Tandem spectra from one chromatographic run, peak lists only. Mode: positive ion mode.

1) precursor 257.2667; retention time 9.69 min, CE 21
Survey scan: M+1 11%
large (above 25% of base peak): 257.267. small (below 25%): 196.005; 195.013.

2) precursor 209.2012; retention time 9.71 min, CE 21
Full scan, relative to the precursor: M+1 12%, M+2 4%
large (above 25% of base peak): 209.201. small (below 25%): 167.034; 149.023.

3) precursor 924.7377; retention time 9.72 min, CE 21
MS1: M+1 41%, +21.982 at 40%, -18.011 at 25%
large (above 25% of base peak): 184.073. small (below 25%): 874.303; 485.265; 399.244; 342.937; 298.983; 273.037; 214.065; 185.077; 144.944; 109.086.

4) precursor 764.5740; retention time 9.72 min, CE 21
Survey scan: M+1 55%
large (above 25% of base peak): 764.574; 102.128.

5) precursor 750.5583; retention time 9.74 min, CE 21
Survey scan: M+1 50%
large (above 25% of base peak): 750.559; 88.112.

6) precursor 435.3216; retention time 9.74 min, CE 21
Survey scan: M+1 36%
large (above 25% of base peak): 435.325. small (below 25%): 231.127; 152.719; 132.742; 132.375; 94.562; 81.833; 61.119; 56.020; 52.172.

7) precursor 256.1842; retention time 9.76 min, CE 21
large (above 25% of base peak): 256.184. small (below 25%): 194.009; 125.107; 88.076.

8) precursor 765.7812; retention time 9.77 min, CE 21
large (above 25% of base peak): 102.128. small (below 25%): 103.131; 88.112.

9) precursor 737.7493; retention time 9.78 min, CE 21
large (above 25% of base peak): 664.457; 608.395; 571.104; 220.109; 203.858; 142.160; 118.966; 116.041.

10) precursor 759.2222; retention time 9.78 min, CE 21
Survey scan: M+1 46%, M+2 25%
large (above 25% of base peak): 759.222; 184.073. small (below 25%): 563.923; 505.111; 504.108; 503.109; 481.112; 430.092; 429.088; 416.038; 384.249; 360.030; 359.029; 356.071; 355.070; 341.020; 300.062; 299.061; 281.051; 221.085; 214.011; 149.045; 117.856; 117.101; 91.934.

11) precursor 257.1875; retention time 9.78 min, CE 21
large (above 25% of base peak): 257.188. small (below 25%): 249.258; 245.793; 196.005; 195.012; 55.063.

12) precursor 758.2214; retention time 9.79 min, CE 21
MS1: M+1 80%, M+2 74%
large (above 25% of base peak): 758.221; 299.061; 184.073. small (below 25%): 503.107; 429.089; 415.036; 359.029; 357.797; 355.069; 341.017; 285.009; 281.051; 239.095; 230.138; 225.043; 223.188; 221.084; 213.981; 149.045.

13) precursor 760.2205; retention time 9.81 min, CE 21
large (above 25% of base peak): 760.220; 184.073. small (below 25%): 299.062.

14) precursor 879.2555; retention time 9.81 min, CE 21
large (above 25% of base peak): 445.118; 371.102; 355.071; 299.063; 281.051; 223.063; 184.073. small (below 25%): 879.250; 643.211; 636.904; 494.586; 429.091; 372.099; 359.029; 356.071; 341.019; 297.082; 290.187; 285.010; 227.213; 225.044; 216.196; 184.180.

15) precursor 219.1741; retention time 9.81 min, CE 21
large (above 25% of base peak): 219.174. small (below 25%): 212.125; 198.917; 188.006; 142.024; 75.957.

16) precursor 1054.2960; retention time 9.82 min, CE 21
large (above 25% of base peak): 1054.297; 355.070. small (below 25%): 1037.267; 577.126; 503.107; 489.058; 429.088; 415.037; 400.984; 369.120; 359.028; 356.070; 344.977; 341.017; 299.062; 295.103; 285.009; 281.051; 266.999; 239.095; 225.043; 221.084; 167.055; 149.045.

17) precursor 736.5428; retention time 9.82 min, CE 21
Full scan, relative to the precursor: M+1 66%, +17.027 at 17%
large (above 25% of base peak): 736.542. small (below 25%): 663.452; 607.391; 551.327; 537.906; 495.265; 254.850; 229.217; 202.066; 186.196; 172.944; 102.882.

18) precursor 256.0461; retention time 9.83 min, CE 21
large (above 25% of base peak): 256.046; 194.009.

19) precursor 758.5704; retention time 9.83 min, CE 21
large (above 25% of base peak): 758.568; 415.035; 359.028; 355.070; 299.061; 281.051; 184.073. small (below 25%): 641.240; 540.858; 504.107; 503.108; 432.862; 429.089; 360.029; 356.072; 341.018; 300.061; 239.095; 225.043; 221.085; 179.078; 161.182; 149.045.

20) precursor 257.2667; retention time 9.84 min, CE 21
large (above 25% of base peak): 257.267. small (below 25%): 209.948; 196.005; 195.012; 87.957; 66.978; 56.907.

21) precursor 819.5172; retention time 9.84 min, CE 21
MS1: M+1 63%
large (above 25% of base peak): 721.574; 688.592; 442.767; 389.103; 382.795; 195.068; 193.782; 184.073; 156.175; 156.138; 102.038.

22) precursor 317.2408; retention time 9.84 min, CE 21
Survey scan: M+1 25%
large (above 25% of base peak): 102.128. small (below 25%): 248.027; 227.251; 108.845; 74.033; 56.944; 55.965; 51.037.

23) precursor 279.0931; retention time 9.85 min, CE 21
large (above 25% of base peak): 167.034; 149.023. small (below 25%): 279.093; 71.085; 57.070.

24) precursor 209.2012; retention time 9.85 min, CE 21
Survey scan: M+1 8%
large (above 25% of base peak): 209.201. small (below 25%): 167.034; 149.023.

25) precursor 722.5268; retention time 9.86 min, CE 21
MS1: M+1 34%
large (above 25% of base peak): 722.527; 663.452; 607.391. small (below 25%): 551.328; 495.268; 316.932; 181.815; 131.065; 97.106.

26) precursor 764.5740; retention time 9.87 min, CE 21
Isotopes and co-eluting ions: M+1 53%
large (above 25% of base peak): 764.574; 102.128.

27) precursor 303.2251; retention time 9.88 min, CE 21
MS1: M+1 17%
large (above 25% of base peak): 102.128. small (below 25%): 224.751; 164.070; 81.931.

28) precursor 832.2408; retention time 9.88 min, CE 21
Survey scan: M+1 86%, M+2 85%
large (above 25% of base peak): 832.239; 355.070; 299.062; 184.073. small (below 25%): 429.087; 359.029; 304.992; 289.713; 285.010; 281.052; 246.203; 241.947; 239.094; 225.043; 221.085; 185.077; 170.190; 170.154; 155.810; 124.098; 123.129.

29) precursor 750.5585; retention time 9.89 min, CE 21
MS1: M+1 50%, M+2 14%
large (above 25% of base peak): 750.558; 88.112.

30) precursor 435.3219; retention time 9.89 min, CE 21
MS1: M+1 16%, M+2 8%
large (above 25% of base peak): 435.325; 397.117; 395.413; 389.776; 372.093; 271.890; 89.039.

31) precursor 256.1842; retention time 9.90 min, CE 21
large (above 25% of base peak): 256.184. small (below 25%): 194.009; 125.107; 88.076.

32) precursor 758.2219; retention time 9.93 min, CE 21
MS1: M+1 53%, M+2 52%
large (above 25% of base peak): 758.221; 299.062; 184.073. small (below 25%): 668.270; 503.107; 429.089; 415.036; 359.029; 355.071; 344.976; 341.018; 302.097; 295.103; 281.052; 239.095; 225.043; 221.084; 167.055; 149.045; 118.093; 105.083; 104.941.

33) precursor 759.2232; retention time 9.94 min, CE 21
large (above 25% of base peak): 759.222; 184.073. small (below 25%): 604.522; 504.109; 503.108; 430.090; 429.089; 416.037; 415.038; 360.029; 356.071; 355.070; 300.062; 299.062; 282.052; 281.051; 236.189; 225.043; 221.085; 167.056; 149.045; 117.075.

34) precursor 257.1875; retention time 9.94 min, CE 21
large (above 25% of base peak): 257.188. small (below 25%): 196.005; 195.013; 57.074; 57.070.

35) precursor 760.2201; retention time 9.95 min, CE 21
large (above 25% of base peak): 760.220; 184.073. small (below 25%): 417.035; 299.062.

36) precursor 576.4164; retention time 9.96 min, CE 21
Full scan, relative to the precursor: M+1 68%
large (above 25% of base peak): 576.417; 282.795; 102.128; 88.112.

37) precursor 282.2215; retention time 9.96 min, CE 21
large (above 25% of base peak): 282.222. small (below 25%): 259.321; 219.893; 105.973; 68.061; 58.952.

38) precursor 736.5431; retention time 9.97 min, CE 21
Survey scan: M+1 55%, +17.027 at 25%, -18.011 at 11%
large (above 25% of base peak): 736.542. small (below 25%): 663.450; 607.393; 551.328; 542.574; 521.458; 495.269; 364.139; 167.219; 111.073; 84.101.

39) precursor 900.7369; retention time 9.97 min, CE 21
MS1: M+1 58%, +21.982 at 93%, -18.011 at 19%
large (above 25% of base peak): 900.740; 184.073. small (below 25%): 715.661; 185.077.

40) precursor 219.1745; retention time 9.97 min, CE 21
large (above 25% of base peak): 219.174. small (below 25%): 205.025; 138.148.

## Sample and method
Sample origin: Homo sapiens; human cytomegalovirus
Acquired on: Thermo Orbitrap Exploris 240
Treatment: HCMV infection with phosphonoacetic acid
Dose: 100 ug/mL
Strain: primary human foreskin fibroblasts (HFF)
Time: 72 hours post infection
Material: cultured primary fibroblast cells
Method: positive mode, reversed phase C18
Dataset: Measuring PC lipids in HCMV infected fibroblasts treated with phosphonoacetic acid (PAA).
